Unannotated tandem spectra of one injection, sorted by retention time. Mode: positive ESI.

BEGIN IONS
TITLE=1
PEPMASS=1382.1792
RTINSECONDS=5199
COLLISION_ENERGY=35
1295.3140 136
1268.1833 999
1229.7104 475
1091.7726 305
1071.3010 395
1030.8734 848
832.3506 246
823.3599 136
END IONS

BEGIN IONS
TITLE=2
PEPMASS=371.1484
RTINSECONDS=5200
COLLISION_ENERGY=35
355.1387 73
353.2301 117
352.2691 52
303.0812 999
287.1812 91
END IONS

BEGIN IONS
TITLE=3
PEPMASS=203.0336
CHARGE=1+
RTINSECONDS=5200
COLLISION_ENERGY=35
176.0334 389
175.1109 44
160.0210 999
159.0719 134
148.0599 465
146.9931 127
131.9764 194
END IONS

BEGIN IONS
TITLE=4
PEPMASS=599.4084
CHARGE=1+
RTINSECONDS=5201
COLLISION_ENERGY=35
581.4791 789
580.8342 211
563.5837 135
507.4937 999
489.4460 121
463.9537 272
463.3079 239
401.2530 120
391.2971 185
221.2057 453
END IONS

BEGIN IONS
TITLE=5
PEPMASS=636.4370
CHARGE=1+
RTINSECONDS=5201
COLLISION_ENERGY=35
619.3218 898
618.4753 999
601.5274 522
600.3644 866
582.5996 179
577.7250 175
367.4003 341
233.1774 200
226.2612 186
225.1694 295
END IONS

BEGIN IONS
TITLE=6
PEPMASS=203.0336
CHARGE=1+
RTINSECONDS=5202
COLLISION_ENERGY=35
176.1205 211
160.0701 999
159.0512 97
148.0432 419
146.8803 59
132.0027 196
END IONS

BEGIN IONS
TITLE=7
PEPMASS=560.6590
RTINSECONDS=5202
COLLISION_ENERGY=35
542.4086 60
526.6791 433
526.0418 999
492.7591 98
492.0378 304
425.1609 297
399.3563 54
391.1287 253
357.1380 134
323.1783 118
END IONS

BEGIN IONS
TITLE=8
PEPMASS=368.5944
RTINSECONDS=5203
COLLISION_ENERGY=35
359.0804 177
351.3479 778
350.3317 999
340.4115 388
333.1611 127
328.1256 395
327.1106 479
323.2780 128
280.9594 113
267.1715 153
END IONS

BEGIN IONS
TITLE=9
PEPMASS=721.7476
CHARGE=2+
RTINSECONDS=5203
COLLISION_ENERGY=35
704.7143 337
703.2913 999
693.6469 183
687.5071 202
679.1226 254
675.6875 189
611.7218 286
591.3207 202
590.2623 220
493.5552 228
END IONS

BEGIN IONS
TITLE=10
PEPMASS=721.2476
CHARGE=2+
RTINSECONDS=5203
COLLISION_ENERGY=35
703.5377 503
702.5864 562
685.2141 213
684.3815 373
677.4583 648
492.4258 999
491.3466 387
469.9075 234
442.3260 230
433.1881 226
END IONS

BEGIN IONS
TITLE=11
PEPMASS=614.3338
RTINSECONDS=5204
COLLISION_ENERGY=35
596.4068 836
595.4646 999
577.4780 232
568.3578 153
555.2441 199
545.4321 215
479.2716 386
478.4736 989
445.7092 137
441.1346 172
END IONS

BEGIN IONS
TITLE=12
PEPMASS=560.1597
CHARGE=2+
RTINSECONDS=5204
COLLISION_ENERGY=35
781.0999 84
526.0954 999
492.0916 310
458.0562 42
425.1353 220
399.3944 43
391.0038 161
357.0443 123
323.1505 112
203.0855 56
END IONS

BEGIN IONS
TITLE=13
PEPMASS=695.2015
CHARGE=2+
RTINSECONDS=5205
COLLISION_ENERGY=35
677.4764 278
676.4595 221
663.4909 999
626.2292 174
607.5092 96
583.1852 41
536.5314 40
442.3704 45
285.4564 41
271.2263 53
END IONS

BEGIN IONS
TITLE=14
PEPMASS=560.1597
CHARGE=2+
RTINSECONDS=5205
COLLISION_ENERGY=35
781.1053 66
526.1971 999
492.1835 265
458.3446 42
425.6122 43
424.9753 158
399.7057 51
391.1660 158
357.1258 102
323.2120 90
END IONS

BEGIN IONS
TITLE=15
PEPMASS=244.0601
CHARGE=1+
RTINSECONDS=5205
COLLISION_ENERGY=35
230.1275 198
226.9273 999
217.2120 290
215.1337 204
204.0380 202
202.0686 839
199.1357 278
171.2224 267
169.9633 353
161.0327 288
END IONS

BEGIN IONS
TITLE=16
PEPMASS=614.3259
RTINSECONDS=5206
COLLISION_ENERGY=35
596.3572 460
595.5005 598
578.0524 134
572.8799 201
570.3978 125
528.1354 141
479.2200 294
478.4695 999
469.8532 212
406.2831 130
END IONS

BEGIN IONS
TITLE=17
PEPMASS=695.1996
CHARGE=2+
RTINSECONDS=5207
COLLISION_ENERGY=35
677.4718 118
676.4096 150
663.4174 999
649.3851 46
627.2828 80
626.0250 54
596.5956 91
593.9657 57
424.0530 76
357.1073 42
END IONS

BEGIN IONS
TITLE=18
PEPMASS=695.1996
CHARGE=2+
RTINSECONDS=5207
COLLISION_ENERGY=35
677.4634 57
664.5239 93
560.1119 999
END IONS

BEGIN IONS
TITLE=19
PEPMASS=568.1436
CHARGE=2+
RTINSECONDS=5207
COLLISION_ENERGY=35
797.0920 436
796.0620 213
534.0299 314
533.4246 307
432.8437 999
399.0017 592
398.3530 154
364.8746 426
330.9247 424
203.0066 225
END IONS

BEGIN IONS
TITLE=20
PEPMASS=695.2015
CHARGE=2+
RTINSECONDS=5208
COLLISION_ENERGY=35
677.3538 72
664.3818 127
560.7578 41
560.0538 999
END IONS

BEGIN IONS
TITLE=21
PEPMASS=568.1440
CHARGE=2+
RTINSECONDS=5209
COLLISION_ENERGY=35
797.0512 305
796.1817 235
534.0667 242
533.4101 277
432.8807 999
398.9899 606
398.3326 152
364.9560 387
330.9648 395
202.9979 219
END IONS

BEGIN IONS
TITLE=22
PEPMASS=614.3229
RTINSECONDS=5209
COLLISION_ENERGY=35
597.2181 113
596.3160 496
595.4290 465
579.5558 129
578.5430 121
577.5157 150
541.4161 102
479.1489 301
478.3845 999
469.3555 115
END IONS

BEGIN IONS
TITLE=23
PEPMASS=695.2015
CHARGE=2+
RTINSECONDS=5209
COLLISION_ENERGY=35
664.4153 55
560.4833 999
END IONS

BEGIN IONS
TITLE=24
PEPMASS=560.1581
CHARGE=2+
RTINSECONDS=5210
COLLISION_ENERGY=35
781.1081 53
527.2005 74
526.2833 999
492.2694 236
425.1953 185
399.7369 48
391.6765 57
391.0569 93
357.2198 75
323.2393 68
END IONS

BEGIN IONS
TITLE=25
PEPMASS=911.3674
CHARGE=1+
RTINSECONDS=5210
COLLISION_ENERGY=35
893.3599 50
892.3768 50
825.3033 135
663.3077 83
645.5502 40
631.3664 102
519.2614 680
475.0336 51
433.0714 74
271.1732 999
END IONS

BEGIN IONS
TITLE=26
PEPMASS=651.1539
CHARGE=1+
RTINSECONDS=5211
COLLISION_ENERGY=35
565.2371 65
519.1661 624
433.1348 68
271.0846 999
END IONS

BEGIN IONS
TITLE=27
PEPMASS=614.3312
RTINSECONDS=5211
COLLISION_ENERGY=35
596.4905 193
595.5102 592
559.3616 92
479.1686 450
478.4091 999
473.0798 120
469.9495 90
445.0440 146
400.3162 88
307.2320 92
END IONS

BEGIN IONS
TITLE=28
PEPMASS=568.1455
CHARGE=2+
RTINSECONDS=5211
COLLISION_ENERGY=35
797.0259 452
796.0025 146
534.1198 481
533.4797 210
433.5496 277
432.9357 999
399.2677 651
364.9230 382
331.1246 396
203.0589 224
END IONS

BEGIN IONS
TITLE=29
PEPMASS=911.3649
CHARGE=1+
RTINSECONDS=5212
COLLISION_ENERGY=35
825.2049 73
663.3824 63
631.3265 60
519.2373 567
475.2688 52
433.0432 91
271.0731 999
END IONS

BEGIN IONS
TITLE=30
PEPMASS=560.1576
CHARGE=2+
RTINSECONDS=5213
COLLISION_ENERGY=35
781.1076 70
526.7546 716
526.0905 999
492.2690 392
458.3952 68
433.5713 69
425.2242 309
391.2241 247
357.2216 124
323.2394 140
END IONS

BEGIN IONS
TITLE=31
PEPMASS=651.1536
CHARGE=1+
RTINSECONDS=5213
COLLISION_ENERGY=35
565.1378 54
519.1465 597
433.1801 59
271.0627 999
END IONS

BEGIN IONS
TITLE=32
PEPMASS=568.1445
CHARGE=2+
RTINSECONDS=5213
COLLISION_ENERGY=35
798.1589 142
797.0745 443
534.1950 367
533.5082 210
433.5827 286
432.9332 999
399.1460 707
365.0681 490
331.0364 395
203.0245 242
END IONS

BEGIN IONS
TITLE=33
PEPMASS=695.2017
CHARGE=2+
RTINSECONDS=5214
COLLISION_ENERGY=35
560.4507 999
END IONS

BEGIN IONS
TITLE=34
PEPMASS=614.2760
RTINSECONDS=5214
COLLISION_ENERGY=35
596.4378 389
595.4744 699
582.1620 154
527.6750 118
499.4527 127
492.3767 125
479.2903 119
478.5110 999
411.2389 109
378.7325 92
END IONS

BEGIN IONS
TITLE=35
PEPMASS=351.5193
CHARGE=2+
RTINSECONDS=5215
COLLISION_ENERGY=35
339.2137 70
334.3000 120
333.1716 305
331.1696 999
330.5558 394
323.2079 46
309.0663 46
293.1661 53
277.1564 138
177.1470 49
END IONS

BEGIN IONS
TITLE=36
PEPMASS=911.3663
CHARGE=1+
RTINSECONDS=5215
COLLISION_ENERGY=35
825.2792 64
663.3989 62
631.4086 41
520.1277 102
519.1407 625
433.0782 60
272.1759 98
271.0863 999
END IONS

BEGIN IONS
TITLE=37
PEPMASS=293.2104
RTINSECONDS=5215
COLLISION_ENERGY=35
275.2237 999
257.1935 53
170.9534 127
END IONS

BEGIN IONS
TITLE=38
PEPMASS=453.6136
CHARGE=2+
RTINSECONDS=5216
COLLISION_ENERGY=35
436.4048 45
435.2867 126
432.7766 999
429.5934 82
418.8581 53
412.0177 360
298.4144 47
END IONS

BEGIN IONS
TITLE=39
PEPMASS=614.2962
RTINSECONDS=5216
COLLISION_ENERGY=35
596.5251 350
595.3982 536
577.4841 237
568.5143 125
567.5232 188
479.3040 257
478.4398 999
471.8340 143
470.1660 123
343.1288 139
END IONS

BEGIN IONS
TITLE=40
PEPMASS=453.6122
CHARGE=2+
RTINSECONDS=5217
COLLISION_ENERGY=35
435.3274 112
432.7777 999
429.5620 90
419.2050 40
411.9898 381
END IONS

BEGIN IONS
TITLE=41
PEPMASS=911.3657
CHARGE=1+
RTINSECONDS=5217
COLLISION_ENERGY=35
893.4874 44
825.2514 93
663.3574 60
520.2562 117
519.1704 590
475.1928 45
433.2654 70
313.2094 47
272.0419 88
271.0540 999
END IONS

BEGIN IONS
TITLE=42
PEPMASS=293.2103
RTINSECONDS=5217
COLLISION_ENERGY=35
275.2133 999
257.2254 65
171.0944 121
END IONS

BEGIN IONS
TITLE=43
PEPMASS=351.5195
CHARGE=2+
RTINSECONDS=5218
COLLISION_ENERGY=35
334.1864 102
333.2248 270
331.0067 999
293.0864 46
277.2073 105
176.9992 43
END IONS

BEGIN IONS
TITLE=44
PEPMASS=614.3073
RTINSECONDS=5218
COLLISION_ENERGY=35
596.4389 316
595.4459 548
568.3593 144
545.8500 171
528.1688 184
527.4272 110
479.2518 207
478.4853 999
469.3562 165
344.1906 166
END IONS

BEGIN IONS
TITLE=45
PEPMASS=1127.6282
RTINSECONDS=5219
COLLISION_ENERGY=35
1110.0505 426
1109.2076 999
1083.5293 435
1058.8186 894
965.5587 401
916.3612 385
882.8627 364
710.6404 754
571.3669 410
458.3978 344
END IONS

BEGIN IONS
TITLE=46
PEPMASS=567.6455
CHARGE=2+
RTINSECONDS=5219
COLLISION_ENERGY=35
796.1058 578
533.4285 999
499.4225 191
432.6447 393
431.9187 383
398.3074 485
364.6338 227
330.3959 284
271.0865 186
202.9908 338
END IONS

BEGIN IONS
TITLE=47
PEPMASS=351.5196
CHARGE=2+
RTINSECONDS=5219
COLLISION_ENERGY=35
334.2094 69
333.2249 83
331.7193 133
331.0829 999
END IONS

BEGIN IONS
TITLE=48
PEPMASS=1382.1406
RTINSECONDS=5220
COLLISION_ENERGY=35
1363.7263 999
1321.7770 916
1294.0139 840
1234.8098 270
784.7925 634
END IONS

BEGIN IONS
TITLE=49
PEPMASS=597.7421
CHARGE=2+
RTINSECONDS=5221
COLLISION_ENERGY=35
925.1646 105
655.3481 84
579.4490 71
563.4608 408
529.5270 230
495.6261 90
462.2134 999
428.0059 68
327.4128 49
202.0565 81
END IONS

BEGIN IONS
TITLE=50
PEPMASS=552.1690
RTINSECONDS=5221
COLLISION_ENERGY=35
518.1226 999
484.0563 346
450.0446 87
417.0255 46
203.0841 46
END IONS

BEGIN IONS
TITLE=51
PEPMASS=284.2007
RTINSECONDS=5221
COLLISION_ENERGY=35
266.1136 94
256.1455 330
200.0692 121
199.0741 53
186.1343 85
168.1104 65
158.1323 83
157.0615 999
156.1037 360
129.9544 254
END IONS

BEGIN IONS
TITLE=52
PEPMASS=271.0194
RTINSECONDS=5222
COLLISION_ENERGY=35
203.0147 999
END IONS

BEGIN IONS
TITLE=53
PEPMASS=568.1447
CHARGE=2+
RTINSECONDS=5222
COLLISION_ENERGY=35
798.0267 257
797.0276 405
534.1865 361
433.6354 558
433.0270 999
399.7025 379
398.9761 639
365.1623 473
331.2511 342
203.0015 268
END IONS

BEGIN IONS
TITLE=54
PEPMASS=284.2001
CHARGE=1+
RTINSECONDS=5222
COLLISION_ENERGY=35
266.2327 67
256.1844 342
254.2736 48
200.1718 93
199.0374 48
186.1267 80
158.1220 80
157.0518 999
156.0876 367
129.9880 230
END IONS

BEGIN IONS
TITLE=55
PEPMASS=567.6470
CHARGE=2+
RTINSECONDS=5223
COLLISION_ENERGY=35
796.0950 544
533.4950 999
432.6165 617
431.9557 322
399.1455 218
398.3855 707
364.5476 407
330.8210 393
271.0680 241
203.0516 390
END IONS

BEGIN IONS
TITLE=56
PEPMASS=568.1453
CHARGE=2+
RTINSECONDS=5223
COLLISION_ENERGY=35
798.1164 207
797.0150 443
534.1614 477
433.6505 447
432.9998 999
399.1360 795
365.1603 467
331.2963 388
271.0393 148
203.0313 248
END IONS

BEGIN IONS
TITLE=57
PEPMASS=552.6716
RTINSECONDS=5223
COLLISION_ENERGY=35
518.2817 999
484.2485 366
450.2349 58
203.0812 45
END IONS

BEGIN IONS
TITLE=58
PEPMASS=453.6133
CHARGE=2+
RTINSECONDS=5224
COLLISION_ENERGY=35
436.2287 67
435.3400 55
433.0312 999
413.0418 73
412.0407 76
END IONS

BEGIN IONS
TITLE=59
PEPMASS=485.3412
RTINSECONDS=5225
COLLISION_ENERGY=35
467.4180 999
450.8178 383
429.2548 170
401.4193 242
387.3932 269
386.4439 210
373.3418 183
359.2694 382
357.2418 223
343.2862 381
END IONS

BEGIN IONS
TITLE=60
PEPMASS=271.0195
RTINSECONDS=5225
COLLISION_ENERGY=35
203.0005 999
END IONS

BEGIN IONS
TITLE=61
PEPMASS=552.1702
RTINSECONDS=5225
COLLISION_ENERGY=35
533.4370 48
518.1291 999
484.1133 384
450.1967 94
417.1357 49
271.1161 45
203.0716 51
END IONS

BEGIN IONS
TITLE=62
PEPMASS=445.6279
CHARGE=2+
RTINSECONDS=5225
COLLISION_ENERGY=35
433.7875 174
433.1422 77
428.2994 49
427.3361 93
424.9873 999
END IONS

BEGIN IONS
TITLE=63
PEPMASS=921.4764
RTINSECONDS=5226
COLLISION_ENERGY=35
903.4484 89
902.6737 129
883.7292 47
759.6918 103
735.2662 47
681.4993 999
643.3884 182
642.7448 51
481.0947 67
325.2388 56
END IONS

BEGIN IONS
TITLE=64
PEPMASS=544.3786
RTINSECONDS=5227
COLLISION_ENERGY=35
527.4120 107
526.4079 999
516.5230 96
503.5501 329
498.4096 326
416.2759 326
410.3782 75
409.2178 149
375.2001 104
363.4383 83
END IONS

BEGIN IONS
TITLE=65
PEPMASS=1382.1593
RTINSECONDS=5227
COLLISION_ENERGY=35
1337.9061 529
1293.3857 515
1251.6882 626
1184.4802 999
985.4912 250
945.7433 177
667.3008 330
END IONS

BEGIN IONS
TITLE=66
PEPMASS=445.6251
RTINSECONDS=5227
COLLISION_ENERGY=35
432.6988 50
427.3026 118
425.0235 999
END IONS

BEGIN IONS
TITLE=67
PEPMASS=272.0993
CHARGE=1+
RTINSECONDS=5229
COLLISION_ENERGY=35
204.1122 999
203.0989 569
END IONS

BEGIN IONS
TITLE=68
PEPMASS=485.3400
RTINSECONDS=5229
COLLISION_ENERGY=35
467.3762 999
457.4307 472
451.1166 159
439.4192 136
401.4904 126
387.3611 184
359.3826 196
357.3104 169
343.3806 219
341.3906 137
END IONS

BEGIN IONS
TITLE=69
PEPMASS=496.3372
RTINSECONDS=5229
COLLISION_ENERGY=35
478.4151 755
184.0301 999
END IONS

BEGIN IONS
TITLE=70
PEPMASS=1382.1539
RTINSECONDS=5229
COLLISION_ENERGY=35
1363.7910 999
1301.7073 549
1299.3025 662
1269.5797 331
1155.4738 904
1137.6982 498
1073.2216 553
1025.4331 639
913.8958 236
712.2036 729
END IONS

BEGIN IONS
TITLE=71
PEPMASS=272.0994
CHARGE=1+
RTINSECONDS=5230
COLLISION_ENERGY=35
203.9947 999
203.0045 501
END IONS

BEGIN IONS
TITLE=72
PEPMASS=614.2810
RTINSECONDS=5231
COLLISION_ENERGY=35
596.5211 558
595.4830 999
585.3619 192
577.4565 244
570.4548 187
568.3351 170
567.5010 275
553.3947 163
522.5283 197
479.4156 402
END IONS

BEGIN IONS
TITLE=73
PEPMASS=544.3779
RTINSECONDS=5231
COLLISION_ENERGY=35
527.5808 164
526.4870 999
516.3501 184
509.5765 136
508.3748 206
503.4668 410
485.3184 166
434.3089 150
415.3153 135
409.1644 208
END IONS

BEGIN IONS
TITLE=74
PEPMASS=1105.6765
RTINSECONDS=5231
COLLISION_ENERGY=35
1062.8713 702
1060.0332 324
968.9540 759
961.1965 628
913.8165 502
907.4912 500
862.0087 999
815.6779 399
741.0439 324
496.7231 407
END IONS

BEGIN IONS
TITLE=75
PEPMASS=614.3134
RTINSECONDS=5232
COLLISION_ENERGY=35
596.5331 704
595.4953 999
569.4661 132
568.0392 227
555.3973 123
545.5543 124
479.1757 495
478.3802 564
411.2893 123
367.4438 120
END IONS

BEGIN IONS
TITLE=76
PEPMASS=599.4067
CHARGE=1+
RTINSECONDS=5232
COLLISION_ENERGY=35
581.5195 765
580.6377 271
564.6758 162
563.5642 121
507.4278 999
464.1668 305
463.5041 437
377.2955 126
299.0992 106
221.2051 409
END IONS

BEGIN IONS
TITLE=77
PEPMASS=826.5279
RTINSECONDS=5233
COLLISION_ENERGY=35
808.4861 728
807.7473 529
794.4869 999
782.4750 398
758.6185 835
757.6538 312
756.7719 278
548.4464 541
272.0761 304
271.1712 683
END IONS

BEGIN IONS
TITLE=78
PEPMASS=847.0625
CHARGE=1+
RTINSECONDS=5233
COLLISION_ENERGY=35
829.2513 652
828.0920 999
815.4648 459
800.1458 399
775.5818 398
710.2271 249
699.5136 391
591.4111 406
496.5546 315
491.2847 363
END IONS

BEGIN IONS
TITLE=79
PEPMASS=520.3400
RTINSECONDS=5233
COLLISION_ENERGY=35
502.4532 999
501.7362 250
485.7073 58
475.7098 67
462.2625 60
433.7036 57
384.9302 77
272.2119 83
271.1656 111
184.0907 412
END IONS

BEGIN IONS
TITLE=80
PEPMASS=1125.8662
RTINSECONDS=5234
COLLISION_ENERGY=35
1112.8237 823
1107.7080 495
1081.0554 282
1045.6902 396
1040.8652 290
976.1936 297
847.6309 467
759.6672 278
747.5814 999
496.4304 312
END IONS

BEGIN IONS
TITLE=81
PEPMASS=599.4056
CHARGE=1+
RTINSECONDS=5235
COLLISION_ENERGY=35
581.4489 941
580.5076 246
507.3732 999
464.5325 140
463.5035 699
391.4014 161
281.2468 129
247.1515 136
221.1658 458
203.1019 132
END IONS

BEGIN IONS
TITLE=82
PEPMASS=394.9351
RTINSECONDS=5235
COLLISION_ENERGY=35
377.2545 970
376.3334 454
363.3574 216
360.7778 151
359.8911 226
349.3276 468
348.2975 999
294.2814 122
293.2401 363
147.0453 207
END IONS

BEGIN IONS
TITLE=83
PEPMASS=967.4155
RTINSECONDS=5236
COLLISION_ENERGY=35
949.7194 222
948.9971 999
922.5026 319
921.2553 592
849.4653 197
819.6407 228
815.7733 225
642.4447 212
625.9257 272
562.3852 192
END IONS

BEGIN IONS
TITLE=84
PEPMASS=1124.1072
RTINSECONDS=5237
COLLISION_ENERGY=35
1092.0186 709
1079.8342 434
1078.0637 739
1072.3657 413
992.2504 276
926.6729 666
917.7965 999
878.6421 424
777.2111 318
515.6080 291
END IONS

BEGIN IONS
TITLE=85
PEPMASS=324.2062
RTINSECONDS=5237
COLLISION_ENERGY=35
268.1623 999
END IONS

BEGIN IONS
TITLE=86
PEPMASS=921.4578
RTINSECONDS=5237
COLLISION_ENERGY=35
902.9197 73
782.1414 40
759.7228 48
759.0347 61
758.3829 47
681.4273 999
643.2891 253
519.2961 114
450.4949 46
END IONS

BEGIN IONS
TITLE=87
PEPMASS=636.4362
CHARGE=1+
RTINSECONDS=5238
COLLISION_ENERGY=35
618.4641 999
617.5287 550
600.5320 813
599.9252 442
508.4634 280
493.3271 191
419.3721 237
337.2729 190
225.1262 257
221.0426 372
END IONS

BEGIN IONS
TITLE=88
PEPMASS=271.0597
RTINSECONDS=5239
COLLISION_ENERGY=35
203.0200 999
END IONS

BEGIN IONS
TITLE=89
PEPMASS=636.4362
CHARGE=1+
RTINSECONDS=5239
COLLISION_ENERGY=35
619.7392 549
619.1146 395
618.2723 718
601.3815 512
600.3798 999
591.2895 233
582.6340 367
577.4725 349
432.4490 226
349.1093 220
END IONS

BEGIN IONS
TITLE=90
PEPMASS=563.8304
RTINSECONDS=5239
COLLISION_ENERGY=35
546.4814 288
545.3985 999
535.2742 145
527.3330 174
517.1174 136
504.7138 115
503.3092 275
428.3301 459
416.3745 168
391.4432 358
END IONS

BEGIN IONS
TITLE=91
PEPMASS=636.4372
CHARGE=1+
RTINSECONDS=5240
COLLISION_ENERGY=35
618.4835 838
617.4672 341
600.4928 999
599.7543 193
591.6277 110
582.6273 254
538.4583 221
490.4086 176
273.2999 118
221.0599 132
END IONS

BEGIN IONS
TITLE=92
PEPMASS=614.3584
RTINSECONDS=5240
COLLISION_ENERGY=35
597.5411 160
596.4214 647
595.4900 999
582.1905 191
577.3315 196
568.4995 304
539.2384 185
526.0878 143
479.1282 377
306.2826 169
END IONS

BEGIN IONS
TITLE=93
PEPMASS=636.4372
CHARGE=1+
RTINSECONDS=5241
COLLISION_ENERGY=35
620.3036 137
619.3649 776
618.3870 799
601.4580 435
600.3580 999
577.5471 139
549.9718 123
381.3477 122
233.0282 174
225.2165 136
END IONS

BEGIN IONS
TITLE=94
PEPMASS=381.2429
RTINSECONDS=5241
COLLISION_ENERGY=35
363.3906 999
362.7513 208
353.2960 117
346.9992 102
334.8680 87
323.3324 100
321.3141 130
281.1582 98
213.0853 169
195.0233 90
END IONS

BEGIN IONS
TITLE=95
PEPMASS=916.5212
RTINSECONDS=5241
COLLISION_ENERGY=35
902.6132 330
898.6721 374
898.0445 999
897.2761 672
853.2649 470
793.2884 335
789.7460 450
697.3067 321
684.8450 371
603.2023 326
END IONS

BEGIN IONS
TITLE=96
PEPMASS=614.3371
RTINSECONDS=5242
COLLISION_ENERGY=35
596.6331 802
595.5027 999
577.4177 145
568.4168 155
567.5128 238
553.4838 241
543.4116 140
539.3564 143
479.3988 326
478.5765 257
END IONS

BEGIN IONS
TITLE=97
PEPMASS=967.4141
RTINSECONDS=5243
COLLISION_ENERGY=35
949.6828 652
948.5062 999
944.0312 550
932.3231 610
816.0901 550
738.5113 564
674.4140 651
659.8575 812
628.6005 815
289.0385 679
END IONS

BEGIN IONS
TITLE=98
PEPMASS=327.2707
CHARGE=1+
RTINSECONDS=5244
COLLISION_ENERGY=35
310.2860 999
309.2480 432
292.2619 48
269.2188 77
250.1867 66
249.2010 70
227.0891 47
214.1898 56
213.1913 49
129.0349 54
END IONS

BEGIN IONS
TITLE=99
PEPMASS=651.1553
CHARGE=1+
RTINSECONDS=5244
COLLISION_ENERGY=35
633.3321 41
519.1706 619
475.1179 40
433.1425 43
271.0953 999
END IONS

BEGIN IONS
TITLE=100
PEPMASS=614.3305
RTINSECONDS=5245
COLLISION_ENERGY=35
605.5928 179
597.5875 219
596.4068 999
595.4781 939
553.4776 369
479.4463 170
478.7769 263
460.0792 173
422.3373 195
311.3022 180
END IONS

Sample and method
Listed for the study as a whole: Petroselinum crispum, blank sample
Mass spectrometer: LTQ-FT (Thermo Fisher Scientific)
Run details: treatment: cultivation shelf grown; cultivar: Paramount; tissue: shoot
Study: LC-MS analysis of parsley
Repository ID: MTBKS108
